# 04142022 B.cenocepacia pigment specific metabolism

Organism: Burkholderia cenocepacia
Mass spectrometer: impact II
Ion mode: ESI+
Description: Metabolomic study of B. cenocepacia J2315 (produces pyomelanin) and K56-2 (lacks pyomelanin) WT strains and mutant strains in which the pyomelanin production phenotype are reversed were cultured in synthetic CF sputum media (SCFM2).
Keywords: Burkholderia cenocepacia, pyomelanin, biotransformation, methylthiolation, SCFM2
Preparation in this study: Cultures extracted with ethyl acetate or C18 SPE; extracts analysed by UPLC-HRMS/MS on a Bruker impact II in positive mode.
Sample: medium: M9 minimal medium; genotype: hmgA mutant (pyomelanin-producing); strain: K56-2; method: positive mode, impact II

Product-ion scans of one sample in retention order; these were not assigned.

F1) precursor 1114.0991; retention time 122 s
- 737.403 (100)
- 738.407 (32)
- 739.410 (8)
- 753.399 (32)
- 754.402 (11)

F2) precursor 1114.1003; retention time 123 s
- 737.404 (100)
- 738.407 (37)
- 739.408 (10)
- 753.399 (28)
- 754.401 (11)

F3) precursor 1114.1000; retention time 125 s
- 737.403 (100)
- 738.406 (34)
- 739.409 (9)
- 753.397 (29)
- 754.401 (10)

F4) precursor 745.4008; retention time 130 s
- 86.060 (5)
- 105.103 (5)
- 247.177 (7)
- 263.171 (6)
- 334.210 (10)
- 350.204 (8)
- 465.231 (8)
- 481.225 (6)
- 649.304 (4)
- 737.404 (100)
- 738.406 (36)
- 739.410 (8)

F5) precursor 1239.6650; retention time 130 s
- 737.404 (100)
- 738.407 (38)
- 739.411 (11)
- 753.399 (35)
- 754.403 (13)
- 755.406 (4)

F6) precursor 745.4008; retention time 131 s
- 247.177 (5)
- 263.172 (5)
- 334.209 (7)
- 350.205 (5)
- 465.233 (5)
- 481.225 (5)
- 737.404 (100)
- 738.407 (36)
- 739.408 (9)

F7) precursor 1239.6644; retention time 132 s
- 737.404 (100)
- 738.409 (35)
- 739.410 (10)
- 753.400 (36)
- 754.404 (15)

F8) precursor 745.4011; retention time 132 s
- 105.102 (4)
- 247.177 (5)
- 263.171 (5)
- 334.209 (7)
- 350.204 (5)
- 465.231 (4)
- 481.227 (5)
- 737.403 (100)
- 738.406 (38)
- 739.410 (8)

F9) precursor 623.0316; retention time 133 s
- 269.940 (10)
- 289.945 (18)
- 290.926 (8)
- 329.958 (8)
- 331.955 (19)
- 351.960 (17)
- 353.957 (17)
- 393.970 (33)
- 413.976 (24)
- 415.973 (20)
- 455.991 (23)
- 457.984 (8)
- 475.994 (33)
- 477.989 (42)
- 540.006 (79)
- 541.013 (12)
- 558.018 (37)
- 623.032 (100)

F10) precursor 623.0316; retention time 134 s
- 125.992 (16)
- 269.939 (19)
- 274.932 (11)
- 287.948 (10)
- 289.943 (21)
- 290.928 (15)
- 331.955 (31)
- 351.962 (17)
- 393.970 (40)
- 413.978 (32)
- 415.973 (21)
- 455.989 (31)
- 475.996 (34)
- 477.990 (53)
- 540.007 (86)
- 541.007 (12)
- 558.016 (34)
- 623.031 (100)

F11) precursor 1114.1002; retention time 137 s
- 737.404 (100)
- 738.406 (36)
- 739.410 (9)
- 753.399 (26)
- 754.403 (8)

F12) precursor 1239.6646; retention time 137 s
- 737.403 (100)
- 738.406 (35)
- 739.404 (7)
- 753.399 (33)
- 754.402 (14)

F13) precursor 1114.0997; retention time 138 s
- 737.403 (100)
- 738.406 (38)
- 739.408 (10)
- 753.398 (28)
- 754.401 (10)

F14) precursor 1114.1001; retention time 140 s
- 737.403 (100)
- 738.406 (36)
- 739.407 (9)
- 753.398 (25)
- 754.401 (10)

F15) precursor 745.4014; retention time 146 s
- 263.172 (4)
- 334.209 (8)
- 350.204 (6)
- 465.231 (4)
- 481.228 (4)
- 737.403 (100)
- 738.407 (37)
- 739.409 (8)

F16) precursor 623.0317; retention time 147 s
- 125.992 (10)
- 269.938 (12)
- 289.943 (17)
- 290.927 (10)
- 311.949 (11)
- 329.958 (10)
- 331.954 (25)
- 351.962 (13)
- 393.971 (37)
- 413.980 (27)
- 415.973 (19)
- 455.989 (19)
- 457.987 (10)
- 475.994 (31)
- 477.991 (37)
- 540.007 (81)
- 558.018 (25)
- 623.032 (100)

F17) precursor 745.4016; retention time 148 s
- 263.172 (4)
- 334.209 (7)
- 350.203 (5)
- 465.229 (5)
- 737.404 (100)
- 738.407 (39)
- 739.410 (9)

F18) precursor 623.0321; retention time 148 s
- 125.992 (10)
- 269.940 (13)
- 289.945 (18)
- 290.927 (10)
- 291.938 (11)
- 331.954 (27)
- 351.961 (20)
- 393.971 (36)
- 413.978 (26)
- 415.971 (16)
- 455.990 (20)
- 457.984 (11)
- 475.995 (29)
- 477.990 (42)
- 540.007 (77)
- 541.011 (10)
- 558.019 (24)
- 623.032 (100)

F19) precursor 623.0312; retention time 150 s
- 125.991 (9)
- 269.937 (11)
- 289.944 (13)
- 290.926 (11)
- 331.953 (22)
- 351.960 (16)
- 353.958 (11)
- 393.972 (37)
- 395.966 (10)
- 413.976 (24)
- 415.973 (20)
- 455.987 (19)
- 475.995 (29)
- 477.989 (34)
- 540.006 (71)
- 541.011 (12)
- 558.018 (26)
- 623.031 (100)

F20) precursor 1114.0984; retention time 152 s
- 737.404 (100)
- 738.407 (40)
- 739.411 (10)
- 753.399 (25)
- 754.400 (9)

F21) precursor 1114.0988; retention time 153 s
- 737.404 (100)
- 738.406 (32)
- 739.408 (8)
- 753.399 (24)
- 754.403 (7)

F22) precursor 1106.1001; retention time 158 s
- 737.403 (100)
- 738.407 (38)
- 739.410 (9)

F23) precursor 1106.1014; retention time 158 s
- 737.404 (100)
- 738.407 (37)
- 739.409 (9)

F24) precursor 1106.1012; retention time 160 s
- 737.403 (100)
- 738.406 (36)
- 739.409 (9)

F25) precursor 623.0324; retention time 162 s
- 125.991 (16)
- 269.937 (13)
- 289.944 (14)
- 290.928 (12)
- 331.954 (21)
- 351.961 (14)
- 353.955 (10)
- 393.973 (39)
- 413.976 (21)
- 415.972 (20)
- 455.988 (23)
- 457.987 (11)
- 475.994 (32)
- 477.990 (38)
- 540.008 (82)
- 541.007 (11)
- 558.016 (28)
- 623.032 (100)

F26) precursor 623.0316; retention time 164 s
- 125.991 (9)
- 269.938 (15)
- 289.943 (17)
- 311.948 (8)
- 331.954 (27)
- 333.954 (8)
- 351.962 (19)
- 353.959 (9)
- 393.971 (41)
- 413.978 (24)
- 415.973 (16)
- 455.988 (27)
- 475.995 (30)
- 477.989 (42)
- 540.006 (69)
- 541.006 (9)
- 558.018 (27)
- 623.032 (100)

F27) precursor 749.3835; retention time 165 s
- 86.060 (4)
- 89.107 (5)
- 247.177 (10)
- 334.209 (10)
- 465.230 (6)
- 737.403 (100)
- 738.407 (35)
- 739.410 (9)

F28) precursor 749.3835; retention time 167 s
- 89.108 (5)
- 247.177 (10)
- 334.208 (10)
- 465.231 (6)
- 737.403 (100)
- 738.406 (39)
- 739.412 (9)

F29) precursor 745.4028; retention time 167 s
- 86.060 (5)
- 334.209 (8)
- 737.404 (100)
- 738.404 (36)
- 739.406 (9)

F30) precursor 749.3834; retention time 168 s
- 247.176 (7)
- 334.210 (8)
- 737.404 (100)
- 738.407 (40)
- 739.408 (9)
- 740.413 (4)

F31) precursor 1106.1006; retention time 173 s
- 737.403 (100)
- 738.406 (35)
- 739.410 (8)

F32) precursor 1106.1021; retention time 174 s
- 737.403 (100)
- 738.406 (36)
- 739.408 (8)

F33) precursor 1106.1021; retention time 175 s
- 737.403 (100)
- 738.406 (37)
- 739.409 (8)

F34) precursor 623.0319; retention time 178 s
- 125.991 (9)
- 269.937 (12)
- 289.945 (17)
- 290.927 (13)
- 291.938 (11)
- 331.954 (25)
- 351.960 (16)
- 353.956 (12)
- 393.971 (42)
- 413.978 (23)
- 415.973 (20)
- 455.988 (23)
- 475.993 (24)
- 477.990 (42)
- 540.007 (76)
- 541.009 (8)
- 558.019 (25)
- 623.034 (100)

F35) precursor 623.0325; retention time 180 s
- 125.991 (6)
- 269.937 (11)
- 289.944 (15)
- 290.927 (8)
- 309.951 (7)
- 311.948 (8)
- 331.954 (17)
- 351.961 (13)
- 393.970 (35)
- 395.967 (8)
- 413.975 (22)
- 415.972 (22)
- 455.988 (24)
- 475.993 (29)
- 477.989 (37)
- 540.005 (78)
- 558.016 (33)
- 623.033 (100)

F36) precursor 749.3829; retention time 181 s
- 247.178 (10)
- 334.211 (8)
- 465.231 (5)
- 737.403 (100)
- 738.406 (36)
- 739.408 (10)

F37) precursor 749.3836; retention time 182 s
- 247.177 (10)
- 334.212 (9)
- 465.230 (7)
- 737.404 (100)
- 738.406 (39)
- 739.408 (12)

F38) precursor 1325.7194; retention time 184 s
- 737.403 (100)
- 738.406 (37)
- 739.410 (7)

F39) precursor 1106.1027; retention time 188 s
- 737.403 (100)
- 738.406 (34)
- 739.409 (9)

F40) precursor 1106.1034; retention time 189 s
- 737.404 (100)
- 738.407 (37)
- 739.410 (9)

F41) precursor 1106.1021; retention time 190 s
- 737.404 (100)
- 738.407 (38)
- 739.410 (9)

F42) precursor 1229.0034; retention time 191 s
- 737.404 (100)
- 738.406 (37)
- 739.411 (9)

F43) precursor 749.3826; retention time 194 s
- 247.177 (8)
- 334.209 (8)
- 465.232 (5)
- 737.402 (100)
- 738.406 (36)
- 739.406 (11)

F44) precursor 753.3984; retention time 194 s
- 86.060 (13)
- 88.076 (8)
- 105.102 (14)
- 113.070 (6)
- 114.055 (6)
- 131.081 (9)
- 227.067 (4)
- 244.093 (4)
- 246.109 (5)
- 247.176 (4)
- 263.171 (10)
- 350.203 (11)
- 359.123 (4)
- 481.226 (11)
- 737.402 (7)
- 753.398 (100)

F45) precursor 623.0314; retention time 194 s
- 269.937 (8)
- 289.943 (9)
- 290.929 (9)
- 331.956 (22)
- 333.950 (8)
- 351.962 (10)
- 353.958 (10)
- 393.972 (31)
- 413.977 (23)
- 415.972 (17)
- 455.989 (23)
- 457.987 (8)
- 475.994 (22)
- 477.990 (33)
- 540.007 (67)
- 541.009 (10)
- 558.017 (29)
- 623.032 (100)

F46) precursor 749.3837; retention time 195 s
- 89.107 (4)
- 247.177 (6)
- 334.208 (6)
- 465.228 (5)
- 737.403 (100)
- 738.405 (40)
- 739.410 (11)

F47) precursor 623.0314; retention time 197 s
- 125.991 (10)
- 269.939 (10)
- 289.944 (15)
- 290.928 (11)
- 331.954 (27)
- 351.960 (16)
- 353.956 (12)
- 373.967 (9)
- 393.971 (33)
- 413.977 (19)
- 415.973 (24)
- 455.988 (30)
- 457.984 (11)
- 475.993 (27)
- 477.990 (47)
- 540.007 (72)
- 558.018 (30)
- 623.032 (100)

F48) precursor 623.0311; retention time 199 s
- 125.992 (11)
- 269.938 (19)
- 289.943 (20)
- 290.926 (9)
- 291.937 (10)
- 329.958 (11)
- 331.954 (30)
- 351.962 (23)
- 393.971 (43)
- 413.978 (26)
- 415.972 (16)
- 455.987 (28)
- 475.994 (32)
- 477.990 (40)
- 540.007 (82)
- 541.008 (10)
- 558.019 (31)
- 623.033 (100)

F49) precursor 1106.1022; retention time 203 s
- 737.403 (100)
- 738.406 (37)
- 739.409 (8)

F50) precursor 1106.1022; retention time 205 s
- 737.404 (100)
- 738.407 (35)
- 739.409 (8)

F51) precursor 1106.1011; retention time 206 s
- 737.404 (100)
- 738.407 (37)
- 739.409 (9)

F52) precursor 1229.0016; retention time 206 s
- 737.403 (100)
- 738.407 (35)
- 739.410 (8)

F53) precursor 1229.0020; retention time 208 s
- 737.403 (100)
- 738.407 (39)
- 739.410 (10)

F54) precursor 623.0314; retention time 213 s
- 269.936 (14)
- 287.949 (9)
- 289.943 (15)
- 290.927 (11)
- 291.938 (10)
- 331.955 (23)
- 351.960 (16)
- 393.971 (38)
- 413.979 (22)
- 415.976 (19)
- 455.990 (23)
- 457.983 (10)
- 475.994 (32)
- 477.989 (37)
- 540.006 (62)
- 541.009 (10)
- 558.016 (27)
- 623.032 (100)

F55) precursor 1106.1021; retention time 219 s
- 737.403 (100)
- 738.406 (35)
- 739.408 (8)

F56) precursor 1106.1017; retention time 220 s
- 737.403 (100)
- 738.406 (37)
- 739.409 (9)

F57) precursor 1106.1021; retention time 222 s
- 737.402 (100)
- 738.406 (33)
- 739.406 (8)

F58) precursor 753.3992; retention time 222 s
- 86.060 (16)
- 88.075 (9)
- 105.102 (17)
- 113.072 (5)
- 114.055 (5)
- 131.082 (13)
- 263.172 (11)
- 273.181 (5)
- 350.205 (9)
- 481.227 (9)
- 737.402 (6)
- 751.416 (9)
- 753.398 (100)

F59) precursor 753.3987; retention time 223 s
- 86.060 (13)
- 88.076 (14)
- 105.102 (20)
- 114.055 (6)
- 131.082 (11)
- 247.179 (6)
- 263.173 (13)
- 273.180 (5)
- 350.206 (8)
- 481.222 (6)
- 737.403 (6)
- 751.420 (10)
- 753.399 (100)

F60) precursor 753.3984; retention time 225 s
- 70.064 (4)
- 86.059 (8)
- 88.076 (11)
- 105.103 (16)
- 113.071 (5)
- 114.055 (6)
- 131.081 (15)
- 263.172 (10)
- 350.204 (7)
- 481.227 (7)
- 751.418 (11)
- 753.400 (100)

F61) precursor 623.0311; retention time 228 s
- 269.938 (12)
- 287.948 (11)
- 289.945 (16)
- 291.936 (9)
- 331.954 (16)
- 351.961 (21)
- 353.957 (10)
- 393.971 (36)
- 413.979 (19)
- 415.972 (20)
- 455.988 (29)
- 475.995 (24)
- 477.988 (33)
- 540.007 (70)
- 558.016 (25)
- 623.032 (100)

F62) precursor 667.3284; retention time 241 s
- 243.088 (18)
- 291.193 (12)
- 377.145 (100)
- 378.150 (19)

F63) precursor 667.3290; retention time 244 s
- 243.088 (20)
- 291.192 (14)
- 377.145 (100)
- 378.149 (19)

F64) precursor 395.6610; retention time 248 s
- 70.065 (6)
- 72.080 (9)
- 85.075 (5)
- 86.060 (18)
- 98.061 (6)
- 113.071 (9)
- 131.083 (7)
- 245.185 (5)
- 386.657 (10)
- 395.661 (100)

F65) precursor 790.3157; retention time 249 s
- 301.097 (6)
- 339.015 (3)
- 388.125 (7)
- 457.124 (15)
- 790.314 (100)

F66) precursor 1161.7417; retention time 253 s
- 291.192 (100)
- 292.195 (14)
- 581.375 (17)
- 582.379 (5)

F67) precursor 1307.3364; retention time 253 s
- 291.192 (100)
- 292.195 (15)
- 581.375 (15)
- 582.378 (5)

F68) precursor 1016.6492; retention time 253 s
- 291.192 (100)
- 292.194 (15)
- 581.374 (15)
- 582.380 (5)

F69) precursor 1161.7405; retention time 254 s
- 291.192 (100)
- 292.195 (14)
- 581.375 (17)
- 582.377 (5)

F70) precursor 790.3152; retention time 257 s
- 247.177 (4)
- 301.093 (4)
- 311.080 (4)
- 388.128 (5)
- 457.126 (16)
- 458.128 (4)
- 790.313 (100)

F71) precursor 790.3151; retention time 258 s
- 247.176 (2)
- 301.096 (6)
- 311.079 (5)
- 388.129 (9)
- 414.111 (4)
- 427.115 (3)
- 457.126 (12)
- 458.128 (4)
- 788.316 (4)
- 790.314 (100)

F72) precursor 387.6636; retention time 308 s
- 70.064 (7)
- 72.081 (8)
- 85.077 (5)
- 86.060 (19)
- 350.662 (7)
- 378.658 (14)
- 379.155 (10)
- 387.663 (100)

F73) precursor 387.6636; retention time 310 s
- 86.060 (24)
- 114.055 (5)
- 378.659 (14)
- 379.156 (10)
- 387.664 (100)

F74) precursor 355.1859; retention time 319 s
- 72.080 (9)
- 86.060 (13)
- 89.107 (7)
- 113.070 (5)
- 114.055 (8)
- 131.082 (13)
- 355.184 (100)
